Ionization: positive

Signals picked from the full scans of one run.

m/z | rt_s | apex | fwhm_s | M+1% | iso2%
186.959 | 282 | 3.9e1 | 8 | - | -
169.974 | 282 | 1.3e1 | 4 | - | -
117.935 | 282 | 1.0e1 | 5 | - | -
100.509 | 283 | 1.0e1 | 5 | - | -
114.075 | 283 | 6.9e0 | 6 | - | -
411.212 | 283 | 3.0e0 | 8 | - | -
656.215 | 285 | 1.8e1 | 2 | - | -
158.006 | 285 | 1.7e1 | 9 | - | -
139.976 | 285 | 6.9e0 | 3 | - | -
322.065 | 286 | 1.4e1 | 4 | - | -
511.105 | 286 | 9.1e0 | 3 | - | -
186.962 | 286 | 3.8e1 | 8 | - | -
117.956 | 286 | 8.1e0 | 4 | - | -
111.020 | 288 | 3.8e1 | 8 | - | -
169.977 | 288 | 1.3e1 | 7 | - | -
130.011 | 289 | 1.0e1 | 5 | - | -
159.966 | 289 | 1.7e1 | 5 | - | -
182.970 | 289 | 1.2e1 | 4 | - | -
758.370 | 290 | 1.0e1 | 5 | - | -
115.967 | 290 | 1.5e1 | 7 | - | -
758.196 | 290 | 5.1e0 | 4 | - | -
147.046 | 291 | 2.8e1 | 4 | - | -
596.170 | 291 | 1.9e1 | 6 | - | -
145.933 | 291 | 1.3e1 | 7 | - | -
581.165 | 291 | 7.1e0 | 3 | - | -
856.145 | 291 | 3.7e1 | 3 | - | -
1625.322 | 292 | 3.9e1 | 2 | - | -
812.663 | 292 | 3.9e1 | 4 | - | -
794.184 | 292 | 4.2e1 | 4 | - | -
1594.324 | 292 | 3.7e1 | 4 | 103 | -
413.065 | 292 | 3.5e1 | 6 | - | -
827.135 | 292 | 3.2e1 | 4 | - | -
1541.406 | 292 | 3.0e1 | 3 | - | -
914.116 | 292 | 1.1e1 | 3 | - | -
808.659 | 292 | 9.0e0 | 5 | - | -
785.189 | 293 | 3.1e1 | 5 | - | -
624.275 | 293 | 2.6e1 | 6 | - | -
870.120 | 293 | 1.9e1 | 4 | - | -
770.199 | 293 | 4.2e1 | 5 | - | -
577.152 | 294 | 4.2e1 | 5 | - | -
